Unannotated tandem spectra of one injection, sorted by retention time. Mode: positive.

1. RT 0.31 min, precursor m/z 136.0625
92.026: 220,
93.026: 33,
94.043: 105,
95.007: 32,
103.056: 55,
110.035: 224,
118.921: 249,
119.036: 1000,
120.035: 73,
136.062: 369

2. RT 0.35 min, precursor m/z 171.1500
79.056: 157,
82.066: 117,
84.081: 179,
94.065: 119,
106.065: 139,
122.097: 196,
124.078: 96,
125.107: 202,
134.061: 1000,
152.071: 115

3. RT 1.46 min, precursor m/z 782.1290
143.073: 39,
144.082: 1000,
145.085: 79,
161.108: 161,
622.030: 130,
624.034: 26

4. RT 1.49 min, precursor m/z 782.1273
144.082: 1000,
145.086: 118,
161.107: 198,
622.029: 318,
623.032: 44

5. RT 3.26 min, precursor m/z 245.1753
91.055: 244,
93.071: 368,
95.088: 245,
107.086: 1000,
121.102: 564,
125.097: 200,
135.118: 237,
153.090: 202,
163.148: 771,
215.025: 182

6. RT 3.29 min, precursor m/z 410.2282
107.087: 79,
110.073: 1000,
111.074: 94,
156.078: 577,
157.080: 97,
259.097: 69,
261.103: 84,
264.159: 91,
408.214: 62,
410.226: 248

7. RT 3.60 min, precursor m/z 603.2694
227.060: 187,
245.071: 357,
246.074: 39,
263.081: 578,
264.084: 66,
281.092: 47,
415.164: 1000,
416.169: 207,
417.169: 40,
433.175: 60

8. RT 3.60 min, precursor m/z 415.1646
171.035: 56,
189.044: 54,
209.049: 224,
227.059: 563,
228.062: 48,
245.070: 1000,
246.073: 109,
263.081: 880,
264.084: 72,
415.162: 51

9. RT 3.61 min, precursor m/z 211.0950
91.056: 98,
105.072: 49,
131.075: 61,
143.076: 51,
150.065: 61,
157.089: 343,
158.097: 312,
167.073: 61,
185.088: 74,
186.092: 1000

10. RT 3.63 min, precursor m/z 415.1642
182.118: 86,
209.048: 84,
227.061: 618,
239.082: 82,
245.070: 693,
263.081: 1000,
281.092: 115,
343.088: 86,
412.242: 155,
413.257: 143

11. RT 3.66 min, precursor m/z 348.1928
174.103: 259,
183.081: 207,
195.079: 216,
213.093: 545,
221.098: 203,
225.092: 722,
237.092: 229,
249.093: 1000,
250.096: 266,
267.103: 205

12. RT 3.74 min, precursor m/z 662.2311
249.091: 34,
267.102: 220,
268.105: 41,
285.114: 31,
295.097: 1000,
296.101: 189,
297.104: 25,
313.108: 106,
314.111: 22

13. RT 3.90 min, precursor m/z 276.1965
97.066: 54,
105.071: 83,
107.053: 62,
118.066: 127,
146.098: 54,
157.019: 51,
176.145: 1000,
177.148: 249,
181.069: 67,
276.194: 514

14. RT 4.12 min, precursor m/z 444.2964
136.063: 242,
142.087: 443,
160.097: 1000,
161.100: 153,
258.171: 515,
272.185: 138,
291.197: 215,
302.199: 123,
317.119: 126,
426.286: 317

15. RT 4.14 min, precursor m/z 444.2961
101.061: 94,
136.064: 253,
142.086: 307,
143.093: 88,
160.098: 1000,
161.098: 101,
230.177: 114,
258.169: 282,
291.200: 106,
426.284: 118

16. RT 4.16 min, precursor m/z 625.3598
344.172: 31,
393.969: 28,
468.250: 67,
475.992: 28,
477.990: 55,
540.006: 127,
558.016: 39,
593.331: 60,
622.028: 1000,
623.031: 220

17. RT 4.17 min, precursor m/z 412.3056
84.083: 48,
121.102: 46,
123.042: 77,
130.088: 72,
152.113: 47,
237.110: 53,
366.268: 125,
410.224: 45,
410.286: 113,
412.307: 1000

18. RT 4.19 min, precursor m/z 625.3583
344.174: 28,
455.987: 26,
468.250: 58,
477.990: 53,
540.007: 120,
541.009: 27,
558.018: 35,
593.332: 53,
622.029: 1000,
623.032: 241

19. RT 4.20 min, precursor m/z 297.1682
83.088: 370,
126.092: 631,
166.087: 995,
178.088: 593,
180.103: 399,
212.131: 415,
213.138: 414,
271.145: 393,
272.152: 559,
285.160: 1000

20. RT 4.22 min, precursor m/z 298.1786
83.088: 489,
124.076: 463,
126.093: 814,
152.069: 327,
166.087: 751,
178.087: 413,
180.103: 391,
225.140: 457,
272.156: 404,
285.159: 1000

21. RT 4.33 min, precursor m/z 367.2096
107.083: 74,
123.042: 112,
131.085: 58,
137.094: 53,
157.017: 52,
180.100: 118,
237.118: 55,
251.125: 55,
365.197: 190,
367.208: 1000

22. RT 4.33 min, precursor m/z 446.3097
83.050: 73,
101.061: 77,
136.063: 625,
137.061: 82,
142.087: 381,
160.097: 1000,
161.102: 102,
260.183: 112,
332.206: 157,
333.212: 111

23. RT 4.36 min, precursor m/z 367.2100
107.049: 56,
119.092: 54,
137.058: 68,
179.070: 62,
183.040: 59,
193.082: 62,
331.092: 62,
349.201: 58,
365.194: 200,
367.208: 1000

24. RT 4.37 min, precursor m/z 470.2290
85.067: 66,
123.044: 72,
149.133: 67,
158.118: 580,
159.119: 83,
345.143: 1000,
346.148: 292,
415.150: 98,
467.268: 92,
468.341: 87

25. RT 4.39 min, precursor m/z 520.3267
93.071: 83,
107.086: 60,
137.060: 65,
187.148: 60,
255.089: 66,
384.254: 62,
459.080: 65,
461.314: 64,
518.305: 123,
520.327: 1000

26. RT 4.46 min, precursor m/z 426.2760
123.043: 69,
126.093: 88,
150.093: 81,
228.158: 70,
286.175: 82,
300.185: 77,
301.192: 1000,
302.195: 195,
424.237: 88,
426.276: 565

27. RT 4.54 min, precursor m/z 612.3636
180.103: 325,
303.176: 117,
309.064: 82,
359.193: 117,
484.282: 100,
487.282: 1000,
488.286: 426,
609.376: 143,
610.346: 84,
612.360: 808

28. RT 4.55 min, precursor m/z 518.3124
123.045: 35,
135.083: 37,
209.120: 46,
237.112: 36,
273.114: 40,
382.242: 41,
400.248: 126,
401.252: 66,
516.332: 46,
518.311: 1000

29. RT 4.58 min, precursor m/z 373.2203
109.102: 44,
123.081: 59,
135.117: 44,
201.166: 44,
205.074: 44,
251.104: 60,
299.055: 192,
371.110: 84,
371.248: 45,
373.221: 1000

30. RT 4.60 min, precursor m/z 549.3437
299.177: 445,
300.184: 1000,
301.188: 198,
302.191: 34,
424.260: 162,
425.266: 191,
426.275: 62,
549.344: 296

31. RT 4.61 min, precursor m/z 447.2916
97.066: 28,
136.061: 149,
137.062: 46,
147.048: 25,
149.095: 34,
181.085: 25,
189.128: 25,
248.087: 29,
261.112: 40,
447.293: 1000

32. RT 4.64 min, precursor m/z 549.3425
213.034: 30,
299.178: 484,
300.184: 1000,
301.188: 184,
418.259: 30,
424.268: 108,
425.268: 180,
426.275: 120,
547.339: 143,
549.344: 300

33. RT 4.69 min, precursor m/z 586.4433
139.040: 84,
142.123: 220,
244.241: 213,
270.219: 110,
305.129: 74,
508.413: 455,
509.412: 235,
526.425: 370,
527.425: 110,
586.440: 1000

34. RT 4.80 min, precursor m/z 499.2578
137.059: 137,
137.098: 135,
219.137: 122,
237.109: 134,
251.093: 231,
269.107: 527,
287.117: 1000,
288.118: 151,
305.128: 749,
306.129: 161

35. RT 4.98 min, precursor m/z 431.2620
95.085: 46,
123.080: 34,
133.104: 34,
136.064: 58,
149.063: 40,
159.117: 59,
211.095: 47,
227.067: 42,
429.273: 41,
431.263: 1000

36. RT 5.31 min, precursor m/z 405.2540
152.063: 115,
188.100: 207,
261.073: 94,
268.171: 95,
303.153: 99,
319.142: 196,
332.169: 137,
333.160: 122,
349.190: 1000,
405.248: 220

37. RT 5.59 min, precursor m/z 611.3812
120.081: 188,
190.160: 401,
191.165: 92,
213.129: 142,
219.150: 213,
237.110: 102,
243.136: 312,
365.243: 1000,
366.245: 152,
609.340: 106

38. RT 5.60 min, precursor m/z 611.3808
120.082: 263,
123.042: 87,
190.160: 692,
191.163: 78,
197.131: 141,
213.128: 120,
219.150: 253,
243.134: 389,
365.243: 1000,
366.249: 243

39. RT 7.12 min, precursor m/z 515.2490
121.066: 416,
123.041: 1000,
137.058: 463,
181.082: 757,
195.101: 517,
237.111: 811,
295.151: 453,
325.166: 514,
513.272: 530,
513.347: 622

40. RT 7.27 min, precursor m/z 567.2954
123.045: 50,
195.097: 55,
197.080: 81,
237.112: 79,
311.142: 63,
523.273: 158,
549.243: 52,
565.243: 69,
565.349: 63,
567.297: 1000

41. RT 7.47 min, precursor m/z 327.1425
95.087: 132,
109.104: 120,
121.063: 126,
121.106: 165,
145.104: 186,
186.221: 1000,
187.226: 160,
197.080: 135,
267.124: 166,
325.169: 216

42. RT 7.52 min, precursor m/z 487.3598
123.042: 20,
127.077: 19,
133.103: 160,
137.058: 40,
147.083: 30,
149.095: 31,
178.077: 17,
179.069: 21,
223.091: 22,
487.361: 1000

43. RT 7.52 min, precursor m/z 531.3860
123.042: 143,
137.058: 67,
179.069: 60,
181.087: 51,
195.098: 60,
197.077: 47,
237.107: 47,
265.141: 56,
529.392: 50,
531.387: 1000

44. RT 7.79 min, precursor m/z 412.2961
119.087: 76,
189.169: 61,
209.076: 87,
237.109: 71,
313.207: 49,
331.215: 279,
353.266: 49,
376.319: 1000,
377.324: 161,
378.326: 59

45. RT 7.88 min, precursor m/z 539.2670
123.044: 63,
153.052: 37,
181.087: 61,
235.137: 43,
237.109: 124,
239.083: 42,
251.125: 39,
353.162: 38,
495.274: 40,
539.267: 1000

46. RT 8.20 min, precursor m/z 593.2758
179.071: 31,
181.083: 43,
195.100: 27,
237.112: 68,
431.196: 28,
461.231: 33,
533.257: 191,
534.261: 86,
535.264: 78,
593.276: 1000

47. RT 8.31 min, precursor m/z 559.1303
123.040: 194,
137.059: 112,
181.087: 85,
195.098: 122,
197.077: 156,
209.078: 88,
237.109: 96,
295.153: 100,
309.167: 197,
559.129: 1000

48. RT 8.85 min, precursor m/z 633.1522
123.042: 213,
137.060: 91,
197.078: 119,
235.129: 87,
237.109: 132,
295.146: 71,
323.146: 65,
329.167: 65,
385.183: 77,
633.148: 1000

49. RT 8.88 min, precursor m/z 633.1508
123.042: 126,
179.068: 51,
181.085: 44,
193.084: 40,
211.092: 51,
255.125: 54,
295.155: 46,
329.158: 40,
357.075: 41,
633.150: 1000

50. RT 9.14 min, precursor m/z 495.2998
123.043: 87,
137.060: 37,
195.101: 52,
209.082: 54,
235.131: 39,
237.110: 110,
251.124: 51,
309.166: 37,
493.235: 43,
495.299: 1000

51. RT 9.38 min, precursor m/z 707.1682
123.042: 53,
137.059: 32,
181.085: 35,
193.083: 40,
195.098: 72,
237.111: 44,
255.119: 43,
295.155: 52,
705.372: 44,
707.169: 1000

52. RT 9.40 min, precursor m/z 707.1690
123.043: 84,
137.059: 34,
195.100: 51,
197.077: 53,
216.926: 43,
237.112: 96,
279.124: 34,
295.151: 35,
369.188: 50,
707.170: 1000

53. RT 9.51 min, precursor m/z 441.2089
123.043: 845,
137.059: 325,
181.081: 312,
193.085: 447,
197.080: 304,
209.078: 329,
237.112: 1000,
251.126: 589,
255.122: 334,
267.121: 287

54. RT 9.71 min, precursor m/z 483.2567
123.042: 510,
137.058: 255,
179.068: 250,
181.084: 413,
195.101: 356,
209.079: 368,
221.116: 248,
237.110: 1000,
295.155: 556,
481.275: 249

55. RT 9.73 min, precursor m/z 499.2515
123.043: 704,
137.058: 403,
181.085: 514,
195.099: 396,
223.097: 302,
237.111: 1000,
251.126: 451,
295.152: 308,
309.167: 359,
499.259: 347

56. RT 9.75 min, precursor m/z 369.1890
121.065: 511,
123.043: 566,
179.069: 766,
181.083: 260,
183.063: 334,
195.098: 260,
237.111: 1000,
295.156: 223,
309.167: 220,
369.189: 283

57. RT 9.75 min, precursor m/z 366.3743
121.064: 442,
123.043: 432,
137.057: 222,
179.068: 769,
181.086: 204,
193.084: 210,
195.098: 218,
235.130: 202,
237.110: 1000,
307.152: 247

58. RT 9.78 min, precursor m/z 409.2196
123.043: 328,
179.069: 513,
179.107: 336,
195.100: 310,
223.095: 292,
237.110: 1000,
351.175: 280,
407.202: 240,
407.238: 223,
409.216: 413

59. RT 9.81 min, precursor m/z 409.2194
123.042: 242,
179.069: 584,
193.085: 198,
195.100: 292,
221.115: 165,
223.096: 238,
237.111: 1000,
351.176: 291,
407.205: 147,
409.219: 548

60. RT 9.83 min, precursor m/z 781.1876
123.040: 76,
181.083: 99,
195.101: 70,
197.078: 95,
237.113: 155,
295.151: 72,
311.145: 63,
351.179: 67,
425.218: 68,
781.186: 1000

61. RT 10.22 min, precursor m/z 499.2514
123.042: 994,
179.068: 567,
181.084: 581,
195.100: 772,
197.079: 368,
237.109: 1000,
251.126: 500,
255.123: 371,
295.153: 615,
497.273: 395

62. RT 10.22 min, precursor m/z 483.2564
123.042: 562,
179.070: 281,
181.084: 271,
193.085: 269,
195.099: 402,
209.078: 272,
237.111: 1000,
295.152: 507,
351.179: 298,
483.255: 254

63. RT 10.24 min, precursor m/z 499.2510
123.043: 760,
137.057: 418,
179.070: 400,
181.084: 851,
195.101: 586,
235.130: 340,
237.110: 1000,
251.126: 377,
295.151: 540,
497.269: 359

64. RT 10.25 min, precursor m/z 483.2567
123.042: 565,
181.084: 500,
193.085: 275,
195.099: 398,
237.110: 1000,
251.123: 349,
293.137: 263,
295.151: 537,
481.278: 251,
483.259: 380

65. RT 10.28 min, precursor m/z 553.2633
123.043: 699,
181.082: 500,
195.099: 442,
209.080: 389,
237.111: 1000,
251.125: 376,
295.153: 486,
311.149: 372,
550.630: 564,
551.358: 361

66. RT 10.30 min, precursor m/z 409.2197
123.043: 568,
179.068: 652,
195.101: 226,
223.094: 379,
235.130: 234,
237.109: 1000,
277.142: 275,
351.177: 393,
407.206: 205,
409.219: 541

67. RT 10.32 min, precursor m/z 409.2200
123.043: 359,
179.069: 659,
181.084: 213,
195.100: 331,
223.094: 340,
237.110: 1000,
349.162: 211,
351.178: 341,
407.202: 193,
409.218: 407

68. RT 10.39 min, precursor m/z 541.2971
123.043: 944,
137.059: 423,
181.085: 529,
193.084: 458,
195.099: 624,
223.094: 472,
237.110: 1000,
251.126: 394,
295.152: 638,
541.298: 405

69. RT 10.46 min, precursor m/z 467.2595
123.042: 591,
181.083: 330,
195.100: 402,
209.079: 361,
235.131: 484,
237.111: 1000,
293.135: 311,
295.150: 532,
465.247: 375,
467.255: 424

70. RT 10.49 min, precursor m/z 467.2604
123.043: 511,
137.059: 298,
195.099: 443,
209.082: 366,
223.095: 433,
235.130: 292,
237.111: 1000,
295.150: 828,
465.246: 478,
467.260: 486

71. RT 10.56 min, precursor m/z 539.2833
123.043: 1000,
181.084: 395,
195.100: 426,
237.111: 839,
251.127: 393,
293.135: 264,
295.150: 514,
351.177: 375,
537.260: 298,
539.282: 433

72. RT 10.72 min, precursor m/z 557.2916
123.043: 573,
137.057: 404,
181.084: 475,
195.101: 506,
197.079: 302,
237.111: 1000,
251.127: 295,
295.153: 514,
311.149: 455,
557.290: 380

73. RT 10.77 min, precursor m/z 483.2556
123.043: 604,
179.069: 301,
181.084: 491,
193.086: 305,
195.100: 453,
223.095: 269,
237.111: 1000,
293.141: 234,
295.153: 546,
483.254: 231

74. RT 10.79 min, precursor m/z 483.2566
123.042: 480,
179.069: 384,
181.083: 440,
193.084: 321,
195.099: 472,
209.080: 335,
223.093: 302,
237.110: 1000,
295.153: 638,
483.255: 466

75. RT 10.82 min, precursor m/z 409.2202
123.042: 309,
179.068: 612,
179.106: 184,
195.100: 362,
223.096: 351,
237.111: 1000,
291.158: 181,
351.176: 319,
407.207: 168,
409.220: 487

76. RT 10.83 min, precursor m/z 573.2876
123.043: 1000,
137.058: 392,
179.067: 313,
181.084: 636,
197.078: 458,
235.132: 402,
237.110: 688,
295.152: 422,
311.150: 333,
573.285: 339

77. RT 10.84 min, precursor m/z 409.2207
123.042: 359,
179.069: 879,
181.085: 218,
195.100: 247,
209.078: 242,
223.095: 287,
237.110: 1000,
349.164: 224,
351.178: 323,
409.218: 528

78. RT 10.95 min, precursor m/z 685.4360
123.043: 63,
137.058: 35,
195.099: 34,
209.079: 50,
237.110: 54,
267.121: 37,
295.154: 39,
311.151: 37,
385.187: 39,
685.435: 1000

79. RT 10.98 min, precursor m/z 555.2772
123.043: 757,
137.057: 344,
181.084: 561,
193.084: 361,
195.100: 478,
235.131: 432,
237.110: 1000,
251.127: 470,
295.151: 562,
311.150: 423

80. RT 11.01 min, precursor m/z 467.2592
123.042: 434,
179.069: 398,
181.085: 376,
195.099: 367,
209.079: 376,
223.095: 305,
237.111: 1000,
295.152: 586,
465.244: 315,
467.263: 427

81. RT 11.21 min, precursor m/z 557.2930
123.043: 804,
137.058: 391,
158.963: 343,
181.084: 799,
195.100: 527,
197.080: 360,
209.079: 314,
226.953: 378,
237.111: 1000,
295.153: 554

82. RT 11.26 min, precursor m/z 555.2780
123.042: 746,
137.059: 362,
158.964: 359,
181.085: 501,
193.083: 402,
195.099: 535,
226.952: 330,
237.111: 1000,
295.150: 520,
553.296: 320

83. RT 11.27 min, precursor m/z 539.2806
123.042: 137,
181.084: 173,
195.098: 118,
237.110: 276,
251.126: 135,
281.296: 130,
282.280: 1000,
283.282: 214,
295.152: 162,
299.305: 194

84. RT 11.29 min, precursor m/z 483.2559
123.043: 560,
179.069: 343,
181.083: 396,
195.100: 418,
209.078: 298,
223.094: 295,
235.129: 292,
237.110: 1000,
295.153: 590,
481.246: 283

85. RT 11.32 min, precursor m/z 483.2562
123.043: 570,
137.059: 256,
179.068: 262,
181.084: 433,
235.131: 242,
237.110: 1000,
251.124: 262,
295.153: 486,
481.240: 236,
483.258: 356

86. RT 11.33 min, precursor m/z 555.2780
123.043: 1000,
137.057: 399,
181.084: 771,
193.084: 576,
195.101: 615,
235.130: 407,
237.110: 903,
251.125: 596,
295.155: 737,
311.146: 483

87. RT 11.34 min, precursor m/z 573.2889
123.042: 1000,
181.084: 518,
195.101: 393,
197.080: 456,
209.080: 338,
237.112: 609,
251.129: 316,
255.122: 334,
295.154: 381,
311.147: 316

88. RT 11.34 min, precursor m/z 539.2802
123.042: 212,
181.084: 211,
235.131: 141,
237.111: 308,
281.296: 198,
282.280: 1000,
283.283: 199,
295.152: 211,
299.305: 154,
539.283: 142

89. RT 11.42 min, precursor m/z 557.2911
123.043: 1000,
158.966: 411,
181.085: 575,
195.098: 478,
226.952: 343,
235.131: 414,
237.112: 799,
295.152: 604,
311.147: 448,
557.291: 417

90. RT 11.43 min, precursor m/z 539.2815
123.042: 444,
179.068: 271,
181.085: 431,
193.085: 322,
195.100: 344,
237.110: 685,
251.127: 328,
277.140: 263,
282.281: 1000,
295.151: 554

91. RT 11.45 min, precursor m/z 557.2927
123.043: 909,
181.084: 751,
193.083: 427,
195.099: 696,
197.077: 457,
209.080: 557,
226.952: 389,
237.110: 1000,
295.153: 746,
311.147: 405

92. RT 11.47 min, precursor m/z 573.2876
123.042: 936,
137.058: 534,
181.084: 513,
193.085: 420,
195.101: 370,
197.079: 406,
209.082: 374,
237.110: 1000,
251.126: 289,
295.153: 477

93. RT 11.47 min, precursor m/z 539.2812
123.043: 612,
181.085: 562,
195.100: 414,
209.078: 275,
235.130: 322,
237.109: 791,
277.142: 293,
282.281: 1000,
295.153: 697,
539.285: 351

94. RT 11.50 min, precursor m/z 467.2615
123.043: 1000,
179.069: 538,
181.083: 488,
195.101: 521,
209.078: 441,
235.131: 458,
237.110: 852,
295.152: 893,
465.248: 465,
467.263: 546

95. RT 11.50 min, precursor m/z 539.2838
123.044: 698,
179.069: 415,
181.084: 650,
193.083: 423,
195.099: 467,
237.109: 876,
282.280: 1000,
293.139: 423,
295.153: 589,
539.280: 536

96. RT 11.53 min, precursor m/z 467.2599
123.043: 748,
179.069: 343,
181.085: 348,
193.084: 361,
235.133: 404,
237.110: 1000,
293.137: 385,
295.152: 683,
465.244: 436,
467.262: 511

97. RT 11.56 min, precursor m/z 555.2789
123.043: 1000,
137.059: 419,
181.084: 730,
195.100: 444,
197.077: 463,
237.110: 947,
251.128: 417,
255.121: 371,
295.151: 669,
553.298: 383

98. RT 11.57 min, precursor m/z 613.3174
123.042: 1000,
137.059: 584,
181.085: 950,
195.103: 511,
197.079: 610,
235.131: 490,
237.109: 779,
255.119: 465,
295.154: 835,
311.146: 490

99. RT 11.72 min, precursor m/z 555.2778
123.043: 1000,
179.069: 422,
181.084: 743,
195.099: 522,
235.130: 481,
237.110: 946,
251.126: 635,
295.153: 719,
311.145: 432,
553.296: 353

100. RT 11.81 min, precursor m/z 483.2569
123.043: 672,
137.060: 305,
179.070: 373,
181.085: 503,
195.101: 370,
223.095: 236,
237.111: 1000,
295.153: 579,
353.195: 245,
483.259: 297

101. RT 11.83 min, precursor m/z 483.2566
123.042: 549,
179.069: 383,
181.084: 424,
195.100: 503,
209.079: 252,
223.094: 299,
235.132: 266,
237.111: 1000,
251.125: 373,
295.152: 582

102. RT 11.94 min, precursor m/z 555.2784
123.043: 857,
137.057: 531,
181.084: 724,
193.085: 388,
195.100: 567,
209.080: 499,
235.132: 376,
237.110: 1000,
251.124: 498,
295.151: 831

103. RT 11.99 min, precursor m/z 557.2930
123.042: 724,
137.058: 424,
181.084: 768,
195.099: 608,
197.078: 396,
226.951: 467,
237.111: 1000,
251.125: 478,
295.152: 557,
557.293: 411

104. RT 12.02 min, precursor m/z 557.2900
123.042: 870,
137.057: 338,
158.964: 395,
181.084: 673,
195.100: 612,
197.080: 349,
223.094: 375,
226.951: 502,
237.110: 1000,
295.153: 332

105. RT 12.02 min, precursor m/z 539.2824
123.043: 747,
181.083: 663,
195.101: 593,
209.079: 407,
235.131: 330,
237.110: 1000,
251.126: 465,
295.149: 501,
353.193: 340,
539.287: 351

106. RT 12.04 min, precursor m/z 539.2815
123.042: 710,
181.085: 567,
195.100: 619,
200.952: 478,
209.078: 322,
237.111: 1000,
277.139: 329,
293.135: 280,
295.153: 478,
539.280: 378

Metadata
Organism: Ceratotherium simum simum
Mass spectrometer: maXis
Study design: Untargeted metabolomics of fecal extracts from southern white rhinoceros sampled as numbered animals and wells.
Material: feces
Method: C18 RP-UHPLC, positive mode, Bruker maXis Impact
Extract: methanol
Dataset: SD Zoo - TheWilds - Maxis
Tags: Rhino, fecal
Repository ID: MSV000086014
